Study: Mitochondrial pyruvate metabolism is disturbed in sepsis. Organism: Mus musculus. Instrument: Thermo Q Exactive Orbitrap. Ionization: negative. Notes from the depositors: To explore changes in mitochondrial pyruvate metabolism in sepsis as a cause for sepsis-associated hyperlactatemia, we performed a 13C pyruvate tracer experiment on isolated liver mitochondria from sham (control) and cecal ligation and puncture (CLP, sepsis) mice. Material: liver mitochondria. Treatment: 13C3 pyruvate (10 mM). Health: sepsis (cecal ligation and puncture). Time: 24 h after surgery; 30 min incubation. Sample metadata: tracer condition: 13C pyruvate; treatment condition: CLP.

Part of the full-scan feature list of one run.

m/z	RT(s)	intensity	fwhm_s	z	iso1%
156.067	700	1.4e6	71	-	-
160.062	701	1.2e6	86	-	-
147.030	701	4.8e5	5	-	-
142.051	702	1.8e6	101	-	-
114.020	704	7.7e5	310	-	-
203.056	704	2.7e6	68	-	-
184.061	705	3.6e6	59	-	-
126.056	706	5.2e5	94	-	-
353.156	706	4.2e5	127	-	-
224.092	707	4.3e5	185	-	-
216.160	708	3.2e5	144	-	-
116.035	711	9.6e5	132	-	-
185.045	712	1.0e6	128	-	-
211.022	712	6.4e5	95	-	-
186.002	713	3.2e5	73	-	-
123.045	717	8.0e5	82	-	-
147.030	717	4.6e5	9	-	-
161.046	719	8.0e6	18	-	-
200.056	719	4.1e5	130	-	-
167.020	719	3.1e5	131	-	-
200.165	723	2.2e6	104	-	-
147.030	726	5.0e5	6	-	-
199.061	727	4.3e5	123	-	-
155.002	727	8.7e6	28	-	-
161.046	727	8.2e6	5	-	-
233.102	727	6.0e5	75	-	-
153.056	728	9.6e5	7	-	-
227.041	728	6.6e5	143	-	-
147.030	730	5.2e5	7	-	-
109.066	730	4.1e5	67	-	-
218.103	731	3.9e6	23	1	10
350.162	733	3.6e5	159	-	-
161.046	735	8.5e6	17	-	-
147.066	735	2.2e6	59	-	-
234.098	735	2.4e6	46	-	-
352.156	736	6.5e6	166	-	-
101.023	736	5.4e5	46	-	-
103.029	736	4.6e5	46	-	-
188.064	736	3.3e5	56	-	-
220.082	737	1.0e6	49	-	-
432.242	737	3.6e5	47	-	-
183.027	738	4.7e6	60	-	-
187.061	738	3.4e6	72	-	-
353.160	739	8.6e5	162	-	-
133.924	739	4.0e5	191	-	-
184.031	739	3.1e5	62	-	-
218.139	741	7.6e6	198	-	-
99.045	742	1.2e6	90	-	-
225.038	742	8.8e5	27	-	-
265.030	742	4.2e5	61	-	-
197.012	742	4.2e5	57	-	-
112.004	742	3.1e5	25	-	-
139.040	745	4.6e5	18	-	-
268.095	747	3.4e5	45	-	-
212.056	747	5.7e5	46	-	-
346.054	748	3.1e5	17	-	-
214.072	749	4.4e5	9	-	-
161.046	749	8.0e6	3	-	-
139.040	749	5.0e5	3	-	-
164.889	749	3.4e5	112	-	-
219.143	750	8.7e5	175	-	-
141.019	750	5.3e5	4	-	-
170.082	751	3.3e6	202	-	-
154.015	751	2.7e6	31	-	-
230.103	751	5.6e5	96	-	-
139.040	751	4.9e5	8	-	-
211.058	751	3.6e5	54	-	-
147.030	752	5.7e5	21	-	-
167.035	752	4.5e5	158	-	-
389.243	752	3.7e5	34	-	-
87.044	754	7.0e5	3	-	-
280.158	756	3.3e5	33	-	-
189.077	757	1.9e6	72	-	-
112.040	758	5.3e5	234	-	-
181.072	761	3.4e5	151	-	-
226.072	761	3.3e5	79	-	-
113.024	761	4.5e6	224	1	6
141.019	762	5.4e5	5	-	-
181.051	762	3.8e5	206	-	-
198.077	762	9.9e5	66	-	-
147.030	762	6.0e5	8	-	-
118.030	764	7.7e5	390	-	-
158.893	764	4.4e5	38	-	-
134.025	764	4.1e5	510	-	-
161.046	765	9.0e6	13	-	-
114.092	765	2.1e6	70	-	-
115.004	765	1.2e6	33	-	-
210.077	765	6.6e5	58	-	-
139.040	765	5.5e5	13	-	-
157.051	766	1.1e6	224	-	-
155.002	767	8.7e6	21	-	-
161.046	767	8.6e6	2	-	-
228.087	768	6.0e5	126	-	-
254.960	769	3.6e5	109	-	-
147.030	772	8.8e5	10	-	-
135.045	772	7.2e5	27	-	-
316.139	772	5.5e5	54	-	-
194.118	772	3.5e5	162	-	-
161.046	773	8.9e6	7	-	-
129.056	773	6.2e6	104	1	6
169.048	773	4.0e6	65	-	-
141.056	773	3.1e6	85	1	7
144.067	773	2.8e6	183	-	-
154.087	773	2.5e6	85	1	7
186.077	773	2.0e6	176	1	8
169.017	773	1.7e6	334	-	-
168.067	773	1.1e6	239	-	-
173.101	773	5.0e5	154	-	-
243.142	773	4.5e5	68	-	-
147.030	775	8.7e5	3	-	-
246.170	775	4.7e5	71	-	-
139.040	776	6.6e5	9	-	-
152.072	776	5.3e5	215	-	-
158.893	776	4.1e5	2	-	-
302.160	777	9.8e5	97	-	-
147.030	779	7.8e5	3	-	-
187.097	779	5.5e5	40	-	-
158.893	779	3.8e5	5	-	-
88.049	784	7.6e6	70	1	10
242.139	784	3.1e6	94	-	-
125.061	784	1.4e6	118	-	-
147.030	784	1.1e6	6	-	-
172.062	784	5.2e5	204	-	-
171.030	784	4.3e5	37	-	-
230.176	784	9.2e5	215	-	-
139.040	785	5.8e5	21	-	-
183.033	785	5.0e5	46	-	-
238.108	786	1.1e6	176	-	-
87.047	786	1.1e6	4	-	-
147.030	787	1.1e6	2	-	-
141.019	788	4.1e5	8	-	-
174.077	790	3.2e5	79	-	-
169.051	790	1.9e6	115	-	-
240.124	790	8.4e5	91	-	-
182.046	791	4.3e5	55	-	-
318.154	792	3.3e5	80	-	-
171.066	795	3.0e6	148	-	-
147.030	798	1.8e6	10	-	-
103.004	799	3.3e6	24	-	-
155.002	799	8.9e6	125	-	-
240.124	799	8.0e5	36	-	-
161.046	800	9.0e6	24	-	-
150.056	800	1.3e6	301	-	-
87.046	800	8.6e5	9	-	-
128.072	800	6.0e5	262	-	-
147.030	801	2.4e6	3	-	-
379.134	802	3.3e6	24	1	14
401.117	802	5.9e5	24	-	-
232.978	803	8.2e5	189	-	-
126.020	803	9.7e5	32	-	-
258.207	803	4.6e5	77	-	-
141.019	805	3.9e5	9	-	-
147.030	808	3.6e6	6	-	-
226.108	808	1.4e6	77	-	-
212.911	808	8.0e5	37	-	-
139.040	808	5.3e5	9	-	-
172.958	809	6.0e6	270	-	-
127.040	809	3.9e6	79	1	7
186.973	809	1.4e6	187	-	-
154.947	809	1.3e6	122	-	-
99.006	809	6.8e5	180	-	-
173.957	809	5.8e5	123	-	-
174.955	809	4.7e5	91	-	-
83.050	809	3.5e5	80	-	-
230.139	811	4.2e5	88	-	-
147.030	813	5.0e6	5	-	-
87.044	816	4.1e5	7	-	-
251.055	816	6.0e5	27	-	-
139.040	818	4.7e5	4	-	-
240.087	818	4.2e5	42	-	-
143.071	819	5.2e6	82	-	-
206.118	819	4.2e5	61	-	-
171.030	820	3.1e5	9	-	-
199.022	820	3.6e5	21	-	-
147.030	821	9.0e6	9	-	-
191.092	824	1.4e6	46	1	11
139.040	824	4.8e5	3	-	-
210.113	824	7.5e5	154	-	-
228.196	824	6.7e5	74	-	-
274.165	826	1.1e6	90	1	16
179.035	827	5.3e5	42	-	-
270.098	827	5.0e5	47	-	-
139.040	828	4.3e5	5	-	-
141.019	828	4.2e5	4	-	-
272.149	830	3.2e5	117	-	-
161.082	831	1.5e6	67	-	-
271.202	832	5.2e5	89	-	-
199.061	833	3.7e5	10	-	-
140.072	833	3.3e5	148	-	-
108.996	835	1.7e6	212	-	-
199.007	835	3.7e5	27	-	-
199.061	835	3.4e5	6	-	-
255.106	836	3.9e5	43	-	-
138.092	836	3.5e5	65	-	-
210.040	838	5.3e5	26	-	-
253.069	838	3.5e5	21	-	-
312.144	840	4.0e5	48	-	-
129.019	840	8.1e6	28	-	-
197.043	840	3.9e6	32	-	-
158.082	840	3.7e6	104	-	-
182.082	840	1.4e6	138	-	-
252.123	840	8.2e5	53	-	-
166.051	840	7.1e5	45	-	-
152.035	840	3.8e5	379	-	-
144.075	840	3.7e5	62	-	-
279.045	840	3.6e5	25	-	-
135.019	841	6.3e5	33	-	-
223.085	841	4.0e5	27	-	-
256.118	842	1.0e6	213	-	-
117.044	842	3.9e5	28	-	-
133.012	843	3.9e5	22	-	-
263.212	843	3.6e5	108	-	-
116.043	845	3.5e6	38	-	-
341.243	845	1.5e6	117	-	-
139.040	846	4.8e5	18	-	-
199.061	846	4.5e5	10	-	-
215.017	846	4.2e5	27	-	-
155.035	846	3.3e5	33	-	-
131.035	847	7.5e6	57	1	6
254.103	847	2.7e6	44	-	-
215.184	847	9.3e5	122	-	-
137.061	847	4.7e5	33	-	-
130.023	847	4.3e5	34	-	-
225.113	847	3.6e5	58	-	-
342.246	847	3.5e5	100	-	-
130.087	851	7.1e5	72	-	-
139.040	851	3.8e5	13	-	-
182.118	855	6.7e5	129	-	-
85.066	856	4.4e5	42	-	-
129.092	857	1.1e6	100	-	-
199.061	857	4.2e5	13	-	-
149.009	858	7.2e5	23	-	-
188.056	859	4.2e6	22	-	-
96.960	861	6.8e6	39	-	-
189.060	861	3.4e5	17	-	-
270.134	864	7.2e5	39	-	-
260.149	864	6.5e5	131	-	-
163.025	864	4.1e5	45	-	-
264.963	864	3.9e5	23	-	-
172.134	864	3.6e5	151	-	-
216.909	864	3.4e5	30	-	-
118.999	864	1.0e6	26	-	-
155.035	864	3.8e5	6	-	-
146.018	865	2.1e6	28	1	20
166.996	866	2.9e6	27	1	7
242.176	866	6.5e5	90	-	-
286.165	867	8.1e5	142	-	-
200.949	867	4.3e5	22	-	-
243.050	867	4.0e5	24	-	-
244.939	868	1.0e6	24	-	-
155.035	868	3.5e5	3	-	-
227.017	869	4.9e5	27	-	-
248.999	869	4.0e5	26	-	-
256.991	870	3.2e5	19	-	-
276.965	871	4.1e5	16	-	-
299.920	872	4.8e5	18	-	-
201.077	873	1.1e6	36	-	-
191.020	874	1.2e6	45	-	-
124.040	876	7.1e5	87	-	-
139.040	876	3.4e5	5	-	-
197.007	876	3.5e5	17	-	-
99.045	879	1.6e6	21	-	-
214.181	880	7.2e6	161	-	-
143.035	880	6.1e6	20	1	6
131.071	880	1.5e6	59	-	-
173.009	880	6.1e5	27	-	-
189.040	880	3.2e5	42	-	-
155.035	880	4.0e5	47	-	-
97.066	881	6.5e5	49	-	-
216.087	881	3.7e5	218	-	-
147.030	883	2.8e6	6	-	-
116.983	884	6.3e5	29	-	-
159.066	885	2.2e6	65	-	-
188.913	885	4.3e5	29	-	-
156.067	886	1.1e6	51	-	-
236.129	887	3.3e5	90	-	-
292.103	888	3.2e5	24	-	-
173.082	888	5.5e6	61	1	10
113.061	888	1.4e6	53	-	-
440.049	889	1.2e6	21	1	18
284.110	889	6.0e5	53	-	-
202.111	891	5.7e5	3	-	-
145.051	892	5.2e6	58	1	7
254.139	892	4.2e5	101	-	-
171.911	892	4.2e5	37	-	-
181.045	892	2.9e6	19	-	-
170.991	893	9.4e5	36	-	-
130.944	894	9.5e6	20	-	-
71.014	894	9.5e5	79	-	-
97.030	895	2.5e6	28	1	5
200.129	895	2.2e6	75	1	10
225.059	895	3.2e5	29	-	-
224.056	898	3.1e6	30	-	-
161.046	898	8.7e6	3	-	-
139.040	899	4.3e5	589	-	-
158.893	899	4.5e5	74	-	-
147.030	901	2.3e6	3	-	-
113.022	901	1.3e6	201	-	-
111.082	901	9.5e6	42	1	8
115.040	901	8.8e6	82	-	-
133.014	901	5.2e6	39	-	-
156.075	903	1.4e6	43	-	-
237.074	903	4.8e5	38	-	-
155.002	903	7.1e6	68	-	-
161.046	904	9.6e6	31	-	-
177.040	904	1.3e6	51	-	-
205.035	905	2.0e6	22	-	-
250.108	905	4.5e5	45	-	-
146.090	906	1.0e6	37	-	-
185.009	907	8.4e5	24	-	-
167.035	907	5.1e5	39	-	-
144.045	907	3.5e5	70	-	-
257.103	908	4.9e5	35	-	-
199.061	909	3.6e5	128	-	-
227.090	909	4.0e5	34	-	-
180.067	910	5.3e5	63	-	-
140.035	912	6.7e5	36	-	-
228.124	914	2.6e6	35	1	12
209.137	915	4.3e5	73	-	-
136.077	916	7.4e5	183	-	-
240.160	916	8.7e5	67	-	-
300.180	918	1.1e6	69	1	20
186.113	920	1.8e6	107	-	-
200.093	922	3.5e6	42	1	9
244.155	922	6.9e5	118	-	-
165.019	922	5.1e5	31	-	-
208.134	923	2.9e6	105	-	-
170.119	923	2.8e6	132	-	-
182.988	924	4.1e5	78	-	-
284.149	924	3.3e5	78	-	-
143.035	927	8.8e6	7	-	-
185.082	927	9.1e5	226	-	-
127.076	928	2.0e6	126	1	8
125.061	931	3.0e6	37	1	8
272.113	931	1.7e6	37	-	-
219.051	932	6.2e5	82	-	-
161.046	932	8.3e6	6	-	-
143.035	938	9.1e6	24	1	7
99.045	938	1.9e6	31	-	-
280.158	940	1.1e6	30	-	-
273.181	942	3.9e5	56	-	-
239.079	942	3.4e5	27	-	-
269.121	943	3.6e6	31	-	-
147.030	943	1.3e6	4	-	-
122.033	943	4.9e5	29	-	-
226.072	945	2.4e6	30	1	13
286.238	945	6.8e5	60	1	18
121.030	948	6.3e6	37	-	-
161.009	949	4.4e5	23	-	-
147.030	950	1.3e6	5	-	-
173.009	954	3.8e6	23	-	-
101.061	954	8.3e5	65	-	-
147.030	957	1.2e6	6	-	-
172.098	964	7.8e6	13	-	-
161.046	966	9.0e6	15	-	-
147.030	966	1.2e6	9	-	-
128.108	966	3.6e5	45	-	-
254.103	967	3.4e5	7	-	-
131.071	971	1.9e6	54	-	-
254.103	971	3.3e5	16	-	-
99.082	973	8.8e5	57	-	-
173.101	975	7.1e5	39	-	-
172.098	978	8.3e6	29	-	-
161.046	979	8.7e6	44	-	-
181.009	979	4.2e5	290	-	-
271.202	981	4.0e5	73	-	-
270.134	988	2.8e6	59	-	-
100.934	988	7.5e6	8	-	-
147.030	988	1.2e6	9	-	-
353.160	989	3.3e5	143	-	-
239.089	990	5.8e5	42	-	-
271.137	991	3.8e5	59	-	-
176.064	992	8.6e5	28	-	-
198.113	993	1.7e6	75	-	-
300.107	993	5.2e5	35	-	-
369.274	993	4.9e5	36	-	-
100.934	995	7.5e6	15	-	-
195.066	995	3.1e5	9	-	-
289.184	996	5.4e5	95	-	-
112.085	996	4.3e5	39	-	-
191.020	998	8.2e6	21	1	6
147.030	998	1.2e6	6	-	-
225.132	998	3.9e5	44	-	-
224.129	1002	2.9e6	45	-	-
260.105	1003	4.0e5	43	-	-
129.056	1007	6.5e6	6	-	-
226.072	1008	4.4e5	36	-	-
159.030	1008	9.7e6	33	1	7
160.106	1008	3.7e6	42	-	-
258.134	1008	1.9e6	45	1	13
147.030	1008	1.2e6	9	-	-
125.024	1008	1.1e6	75	-	-
241.105	1008	6.6e5	43	-	-
97.030	1011	1.2e6	42	-	-
147.030	1018	1.2e6	7	-	-
161.046	1021	8.8e6	15	-	-
191.020	1021	6.8e6	24	-	-
147.030	1021	1.1e6	3	-	-
130.059	1026	7.4e5	72	-	-
147.030	1028	1.2e6	8	-	-
